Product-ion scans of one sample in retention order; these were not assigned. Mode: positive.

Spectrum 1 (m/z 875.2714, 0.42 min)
≤ 5 %: 272.065	281.069	353.090	364.094	534.154
5–25 %: 363.098	533.156	533.655
> 60 %: 362.097

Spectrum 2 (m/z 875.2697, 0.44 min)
≤ 5 %: 353.093	364.099	533.652	534.154
5–25 %: 363.098	533.154
> 60 %: 362.097

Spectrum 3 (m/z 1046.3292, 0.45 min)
≤ 5 %: 163.061	343.125	353.097	360.152	364.094	366.108	366.139	534.657	704.210	704.716
5–25 %: 325.113	363.100	365.105	533.655	534.157
25–60 %: 533.154
> 60 %: 362.096

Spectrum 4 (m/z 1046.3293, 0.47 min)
≤ 5 %: 145.050	163.061	204.086	325.113	343.124	366.136	534.160	534.658	704.222
5–25 %: 363.098	365.106	533.657
25–60 %: 533.154
> 60 %: 362.097

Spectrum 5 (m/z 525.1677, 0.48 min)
5–25 %: 136.074	165.058	182.077	183.051	255.072	264.073	305.070	306.070	336.095	345.102	347.086	348.078	366.095	383.104
25–60 %: 174.045	354.111	365.097
> 60 %: 184.074

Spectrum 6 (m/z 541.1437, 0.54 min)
5–25 %: 85.041	127.041	216.978	271.042	278.003	279.038	295.008	301.156	322.011	335.021	337.020	365.101	377.034	380.032	399.042
25–60 %: 379.034	397.042
> 60 %: 277.000

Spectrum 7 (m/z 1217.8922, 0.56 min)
≤ 5 %: 145.051	535.172	702.215	704.735
5–25 %: 163.057	204.087	325.114	343.120	360.148	366.140	512.192	534.152	704.219	876.290
25–60 %: 365.104	533.654
> 60 %: 362.097	533.152

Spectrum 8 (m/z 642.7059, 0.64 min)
≤ 5 %: 208.926	220.114	236.051	242.027	264.089	279.050	459.166	600.381
5–25 %: 182.031	191.039	200.035	263.060	272.067	300.032	353.093	363.092	366.093
> 60 %: 362.099

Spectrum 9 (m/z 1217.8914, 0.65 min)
≤ 5 %: 360.219	381.077	704.197	877.295
5–25 %: 163.065	168.062	204.085	325.109	360.151	363.100	365.108	366.133	534.162	705.215	876.312
25–60 %: 533.654
> 60 %: 362.098	533.153

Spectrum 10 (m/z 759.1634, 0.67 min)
5–25 %: 297.048	358.003	365.102	393.069	418.047	419.053	437.054	484.101	528.993	604.134	605.153
25–60 %: 261.029	279.039	321.047	417.044	435.060	603.153
> 60 %: 483.102

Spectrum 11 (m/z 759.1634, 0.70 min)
5–25 %: 261.028	280.046	322.053	344.085	362.093	365.099	393.069	436.062	441.095	484.103	543.113	725.188
25–60 %: 279.038	321.048	417.050	435.058	603.146
> 60 %: 483.107

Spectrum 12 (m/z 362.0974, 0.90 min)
5–25 %: 110.017	231.023
25–60 %: 97.026	115.038	119.017	145.053	161.026	169.015	182.033	182.995	189.010	201.011	207.010	219.021	237.025	279.035
> 60 %: 191.042	261.025

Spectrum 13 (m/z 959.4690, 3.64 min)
≤ 5 %: 190.124	259.093	322.657	386.245	632.323	729.319	764.681	787.862	802.387	858.412	912.484	955.795
5–25 %: 189.127	287.174	385.256
25–60 %: 183.150	211.146
> 60 %: 286.176

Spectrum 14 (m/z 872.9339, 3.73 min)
5–25 %: 86.099	101.075	185.128	237.138	287.178	428.217	429.226	609.291	664.843	672.840	700.868	733.346	786.387	838.597
25–60 %: 183.146	211.143
> 60 %: 157.135	286.177

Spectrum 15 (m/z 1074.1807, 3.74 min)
5–25 %: 133.062	183.145	211.146	244.083	268.169	385.248	631.761	840.856	903.889	917.557	936.800	940.446	979.115	980.130	1048.838	1049.172
25–60 %: 287.174
> 60 %: 286.175

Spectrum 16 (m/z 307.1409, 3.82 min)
≤ 5 %: 98.975	106.065	119.002	138.988	172.987
5–25 %: 115.038	149.018	155.035	159.066	177.011	218.868	227.076	265.094	266.094	273.102	307.139
25–60 %: 191.062
> 60 %: 209.069

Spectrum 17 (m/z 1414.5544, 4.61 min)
5–25 %: 395.302	762.460	1143.647	1362.010
25–60 %: 183.148	185.167	211.143	226.121	354.177	453.243	552.314	862.482	1308.969	1361.528
> 60 %: 213.160	310.215	423.293	1414.551

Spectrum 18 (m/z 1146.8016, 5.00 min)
5–25 %: 183.150	230.115	245.126	261.122	327.163	339.209	340.173	566.318	598.312	624.370	1014.558	1143.643	1144.632
25–60 %: 169.137	211.142	323.169	436.253
> 60 %: 226.117

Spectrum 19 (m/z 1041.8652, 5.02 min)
5–25 %: 86.097	226.154	268.167	282.179	323.169	340.158	354.176	410.241	453.247	624.372	629.320	716.363	946.540
25–60 %: 183.148	198.124	211.145	436.253
> 60 %: 226.118

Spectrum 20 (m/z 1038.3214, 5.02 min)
5–25 %: 110.072	169.132	309.158	354.173	716.363
25–60 %: 115.086	169.095	197.128	198.122	211.143	245.132	323.168	340.166	436.254	453.245	578.295
> 60 %: 183.148	226.118

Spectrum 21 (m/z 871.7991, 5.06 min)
5–25 %: 110.069	129.102	226.153	227.120	243.149	257.115	282.178	323.169	324.174	340.162	408.253	436.250	598.321
25–60 %: 115.085	211.146	354.175
> 60 %: 183.149	226.118

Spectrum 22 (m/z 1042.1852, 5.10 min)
5–25 %: 136.075	169.134	198.125	261.120	268.166	294.179	318.141	340.175	410.243	422.237	436.255	453.244	624.370	663.429
25–60 %: 183.148	211.143	323.168
> 60 %: 226.118

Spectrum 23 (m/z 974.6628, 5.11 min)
5–25 %: 110.073	155.120	203.120	217.137	226.150	245.124	268.168	325.230	327.164	410.241	453.247	598.300	624.377
25–60 %: 183.148	198.123	211.145	323.170
> 60 %: 226.119

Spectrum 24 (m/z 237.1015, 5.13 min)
≤ 5 %: 86.955	97.972	105.033	133.013	136.116	145.061	165.013	170.963	179.130	184.071	185.050	202.078	230.947
5–25 %: 183.066	201.082	220.098
25–60 %: 219.090
> 60 %: 237.100

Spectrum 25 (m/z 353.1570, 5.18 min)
≤ 5 %: 118.998	119.090	203.092	204.927	254.941	305.942
5–25 %: 106.974	109.104	169.005	170.054	221.122	222.938	231.119	237.104	271.923	319.067	351.213
> 60 %: 353.155

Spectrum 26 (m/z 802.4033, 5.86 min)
≤ 5 %: 140.071	250.051	304.074	350.148	430.112	448.127	466.134	478.293	557.309	713.584	763.484
5–25 %: 268.062	338.278	339.281	437.196	556.299
25–60 %: 220.037
> 60 %: 337.274

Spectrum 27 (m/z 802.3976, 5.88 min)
≤ 5 %: 152.072	221.044	255.193	286.063	319.212	431.112	437.191	478.295	544.394	557.341	622.023
5–25 %: 109.104	268.058	339.279	556.308
25–60 %: 220.039	338.277
> 60 %: 337.273

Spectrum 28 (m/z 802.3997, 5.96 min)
≤ 5 %: 140.068	170.082	188.093
5–25 %: 122.058	152.071	206.106	220.038	250.048	294.073	338.276	538.293	539.294	557.307	568.306	586.315	604.340
25–60 %: 556.304
> 60 %: 337.273

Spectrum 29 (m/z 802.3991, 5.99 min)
5–25 %: 122.061	140.069	152.068	170.084	184.076	188.091	220.036	276.064	294.071	538.293	558.306	586.318	604.319	766.394
25–60 %: 338.277	557.308
> 60 %: 337.273	556.304

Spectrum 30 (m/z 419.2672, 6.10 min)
≤ 5 %: 212.104	230.114	267.136	284.144	383.244	401.258	419.268
5–25 %: 211.101	229.110	248.125	266.136	283.143
25–60 %: 247.121
> 60 %: 265.132

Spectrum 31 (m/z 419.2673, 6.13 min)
≤ 5 %: 230.114	249.125	267.137	288.149	383.248	419.266
5–25 %: 211.101	229.111	248.127	266.135	283.142
25–60 %: 247.122
> 60 %: 265.131

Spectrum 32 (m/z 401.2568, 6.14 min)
≤ 5 %: 129.067	191.019	207.102	230.124	247.056	247.264	259.866	287.031	309.175	318.115
5–25 %: 211.101	229.111	248.127	249.154	266.135	283.143
> 60 %: 247.122	265.131

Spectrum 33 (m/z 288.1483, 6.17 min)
≤ 5 %: 187.005	190.963	205.085	212.102	213.009	215.157	243.073
5–25 %: 98.107	133.103	149.008	211.100	221.071	229.111	248.130	266.131	283.150
25–60 %: 247.123
> 60 %: 265.132

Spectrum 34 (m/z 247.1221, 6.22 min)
5–25 %: 132.997	195.030	221.030	231.084	231.150
25–60 %: 211.098	229.113
> 60 %: 247.124

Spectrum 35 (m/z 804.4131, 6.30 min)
5–25 %: 122.060	171.086	220.037	294.076	337.270	340.288	341.295	541.310	560.323	588.330	589.340	606.341	804.415
25–60 %: 140.075	540.301	559.318
> 60 %: 339.288	558.322

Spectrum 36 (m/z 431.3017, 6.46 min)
5–25 %: 183.173	224.052	239.131	257.210	294.194	332.181	350.195
25–60 %: 112.029	131.001	149.013	203.110	257.142	293.163
> 60 %: 167.023	223.049	275.152	331.177	349.190

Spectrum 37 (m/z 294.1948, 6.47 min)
≤ 5 %: 122.106	134.998	168.027	277.152
5–25 %: 98.974	149.012	151.017	167.022	173.084	185.033	223.047	257.141	257.208	258.149	276.152
25–60 %: 131.003	239.131
> 60 %: 275.153

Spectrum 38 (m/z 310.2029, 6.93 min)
≤ 5 %: 112.964	160.125	220.892	222.101	237.881	245.150	279.100	289.168
5–25 %: 133.995	204.173	218.868	219.174	239.132	257.141	276.147	283.963	293.166
> 60 %: 275.153

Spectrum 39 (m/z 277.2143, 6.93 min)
≤ 5 %: 74.932	111.101	120.978	121.026	139.039	149.082	150.022	157.096	167.037	257.183	259.146	275.311
5–25 %: 239.133	240.135	258.148
25–60 %: 257.142
> 60 %: 149.023	275.152

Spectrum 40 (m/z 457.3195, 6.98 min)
≤ 5 %: 258.145
5–25 %: 239.133	257.142	276.156	277.186	294.167	311.175
25–60 %: 293.163
> 60 %: 275.153

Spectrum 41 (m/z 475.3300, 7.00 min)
≤ 5 %: 240.135	247.088	258.142	259.146	275.333	292.126	312.175	337.284	341.210	457.318	473.344
5–25 %: 239.132	257.141	276.156	294.167	311.172
25–60 %: 293.165
> 60 %: 275.152

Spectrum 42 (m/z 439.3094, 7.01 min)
≤ 5 %: 95.085	163.020	182.030	240.137	241.124	245.227	275.309	281.047	282.022	282.249	293.106
5–25 %: 239.133	276.156	294.164	311.177
25–60 %: 257.141	293.162
> 60 %: 275.154

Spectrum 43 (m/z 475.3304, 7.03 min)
≤ 5 %: 165.032	240.134	251.972	275.209	275.237	277.158	309.136	311.171	439.313	458.329
5–25 %: 239.131	257.141	258.152	276.155	294.168	457.317
25–60 %: 293.162
> 60 %: 275.153

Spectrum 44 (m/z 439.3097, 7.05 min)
≤ 5 %: 151.869	152.054	201.223	239.166	240.127	277.151	294.167	307.279	312.172	339.215	437.195
5–25 %: 239.133	257.143	258.146	276.157	311.173
25–60 %: 293.165
> 60 %: 275.154

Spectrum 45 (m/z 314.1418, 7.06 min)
≤ 5 %: 97.105
5–25 %: 105.036	105.070	128.988	135.120	148.953	149.059	239.135	257.141	258.148	261.901	271.101	276.156	291.126	309.145	311.177
25–60 %: 293.166
> 60 %: 275.152

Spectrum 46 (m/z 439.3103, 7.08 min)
≤ 5 %: 124.124	172.952	187.891	201.180	238.948	239.168	323.145	419.145
5–25 %: 171.008	239.127	240.137	257.143	276.150	294.157	311.169	439.312
25–60 %: 293.164
> 60 %: 275.153

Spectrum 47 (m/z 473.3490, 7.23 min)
5–25 %: 112.030	131.003	149.012	205.038	285.244	304.187	321.193	322.730	360.212
25–60 %: 167.024	217.128	267.162	285.174	359.209	377.220
> 60 %: 223.049	303.186	322.224

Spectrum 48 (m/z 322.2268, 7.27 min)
5–25 %: 95.085	112.996	119.000	131.003	143.091	149.010	152.997	191.058	223.051	244.985	265.143	285.168	286.177	301.167	304.199
25–60 %: 167.023	267.166
> 60 %: 303.184

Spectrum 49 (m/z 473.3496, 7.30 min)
5–25 %: 112.025	149.014	151.014	155.065	167.024	217.128	267.167	285.169	304.181	305.188	322.227	337.718	360.204
25–60 %: 223.051	321.193	359.214	377.218
> 60 %: 303.183

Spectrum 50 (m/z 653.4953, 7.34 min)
≤ 5 %: 210.107	244.149	309.208	333.197	335.192	352.194	355.190	501.306	571.368	623.042
5–25 %: 315.160	326.240	337.100	349.240	350.269
25–60 %: 352.254
> 60 %: 325.236	351.250

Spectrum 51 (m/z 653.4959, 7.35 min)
≤ 5 %: 125.025	144.969	193.126	194.109	328.731	335.236	337.104	343.225	349.236
5–25 %: 303.186	315.170	326.236	333.165	333.191	341.202	352.249
25–60 %: 351.252
> 60 %: 325.234

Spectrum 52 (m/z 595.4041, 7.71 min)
≤ 5 %: 313.270	317.365	319.186	335.273	337.199	339.287	353.208	358.202
5–25 %: 301.200	318.185	336.193
> 60 %: 317.179	335.189

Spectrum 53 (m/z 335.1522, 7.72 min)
5–25 %: 146.997	153.997	174.993	176.990	187.007	203.035	209.008	223.037	225.041	333.166
25–60 %: 140.990	155.001	157.016	169.018	189.010	318.180	331.133
> 60 %: 317.181

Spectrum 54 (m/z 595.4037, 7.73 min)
≤ 5 %: 184.068	191.055	244.971	301.200	303.182	313.270	314.278	317.393	320.244	321.164	337.192	339.172	339.293	358.213
5–25 %: 318.184	336.193
> 60 %: 317.180	335.190

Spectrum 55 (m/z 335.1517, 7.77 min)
5–25 %: 116.987	123.116	128.985	134.996	140.986	159.012	161.011	165.000	176.985	178.981	182.999	219.050	331.138
25–60 %: 174.989	185.009	318.177	333.159
> 60 %: 317.179

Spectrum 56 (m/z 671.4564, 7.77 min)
≤ 5 %: 133.972	339.291	353.191	391.238	511.266	549.009
5–25 %: 318.186	319.192	338.207	355.214	356.215	357.166	393.229	477.229
25–60 %: 336.196	337.205
> 60 %: 317.179	335.190

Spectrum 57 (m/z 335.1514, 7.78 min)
5–25 %: 112.992	128.984	130.999	142.979	149.012	151.007	157.014	165.008	174.993	176.987	189.003	199.025	204.990	318.184	331.135	333.151
25–60 %: 140.986
> 60 %: 317.177

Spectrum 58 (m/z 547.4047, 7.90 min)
≤ 5 %: 139.113	163.111	186.947	189.003	277.206	281.964	294.192	295.209	314.219	331.207	371.252	385.314
5–25 %: 312.194	330.202	545.405
25–60 %: 293.178
> 60 %: 311.191	329.199

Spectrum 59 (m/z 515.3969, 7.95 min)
5–25 %: 112.028	131.003	167.020	231.145	295.192	313.273	332.217	349.237	350.759	351.263	388.249
25–60 %: 149.012	223.050	313.204	387.242	405.256
> 60 %: 331.216	350.258

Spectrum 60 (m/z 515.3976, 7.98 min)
5–25 %: 112.028	131.001	149.011	167.026	240.148	295.209	313.278	332.217	349.231	350.758	388.261	405.254
25–60 %: 231.145	313.206	387.242
> 60 %: 223.049	331.216	350.258

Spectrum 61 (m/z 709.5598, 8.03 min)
≤ 5 %: 184.072	185.076	331.217	344.196	355.271	361.201	363.268	363.771	365.109	376.276	377.269	381.285	382.169	707.473
5–25 %: 354.271
25–60 %: 380.287
> 60 %: 353.266	379.282

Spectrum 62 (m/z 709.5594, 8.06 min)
≤ 5 %: 184.076	186.947	217.038	313.272	337.204	355.273	363.775	377.266	378.277	380.386	381.294	382.168	383.170	461.236
5–25 %: 354.273	380.284
> 60 %: 353.265	379.281

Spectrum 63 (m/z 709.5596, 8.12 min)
≤ 5 %: 184.077	355.283	381.292
5–25 %: 354.268	380.287
25–60 %: 353.268
> 60 %: 379.283

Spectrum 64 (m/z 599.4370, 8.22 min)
≤ 5 %: 107.080	124.087	125.075	313.269	313.288	320.194	335.207	338.287	339.222	355.175	356.228	497.271	506.352	512.313
5–25 %: 319.195	338.209	355.216
> 60 %: 337.206

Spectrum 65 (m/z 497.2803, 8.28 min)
5–25 %: 96.093	129.053	140.066	158.938	184.074	202.094	202.962	209.016	210.086	233.157	251.047	281.211	337.164	358.190	441.219	442.222	495.308
> 60 %: 497.281

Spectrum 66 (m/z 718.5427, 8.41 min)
5–25 %: 109.098	111.116	123.117	182.995	184.132	185.074	265.251	282.274	313.275	319.082	339.283	365.096	506.349	579.531	690.490
25–60 %: 578.525
> 60 %: 184.074	577.517

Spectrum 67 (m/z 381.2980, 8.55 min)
5–25 %: 140.986	145.018	153.021	157.015	171.031	201.025
25–60 %: 131.001	143.001	167.036	170.996	181.053	191.002	195.067	199.027	203.021
> 60 %: 174.990	185.011	189.005

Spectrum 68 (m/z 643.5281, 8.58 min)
≤ 5 %: 107.080	133.089	153.985	209.083	265.272	305.244	360.190	361.275	439.221	469.767	483.768	626.658	640.108	641.934
5–25 %: 184.072	339.293	641.442
> 60 %: 643.529

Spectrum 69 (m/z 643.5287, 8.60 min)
≤ 5 %: 109.031	110.104	221.133	240.978	248.884	265.275	285.073	286.308	303.201	307.079	365.122
5–25 %: 339.292	361.272	641.435	641.935
25–60 %: 184.076
> 60 %: 643.529

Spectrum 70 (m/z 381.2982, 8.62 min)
5–25 %: 131.001	139.005	140.988	151.007	153.020	181.053
25–60 %: 157.016	161.013	167.036	170.998	187.006	191.000	199.027	381.302
> 60 %: 174.989	185.013	189.006	203.021

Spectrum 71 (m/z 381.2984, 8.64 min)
5–25 %: 145.016	157.016	171.033	176.987	181.053	209.083
25–60 %: 116.988	131.002	140.984	156.978	167.038	170.995	174.991	191.001	199.027	203.023
> 60 %: 185.012	189.006

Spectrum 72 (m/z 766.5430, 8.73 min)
5–25 %: 119.084	121.103	146.982	185.075	186.082	203.180	266.257	269.224	330.297	339.294	341.301	381.306	763.560
25–60 %: 626.526	627.539	628.550
> 60 %: 184.074	625.514

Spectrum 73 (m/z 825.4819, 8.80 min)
5–25 %: 104.113	206.059	296.221	305.815	306.979	324.009	511.020	555.015	617.526	707.572	749.419	807.449	821.665	822.681	823.667	825.488
> 60 %: 184.074	305.981

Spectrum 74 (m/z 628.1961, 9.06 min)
5–25 %: 224.067	225.045	267.000	281.052	286.008	300.066	303.017	357.067	359.031	360.035	361.033	371.102	373.087
25–60 %: 223.062	285.012	299.064	356.073
> 60 %: 355.071

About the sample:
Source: Homo sapiens
Acquired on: maXis
Clinical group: healthy
Material: breast milk
Method: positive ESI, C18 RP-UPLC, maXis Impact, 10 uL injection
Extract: methanol-water (4:1)
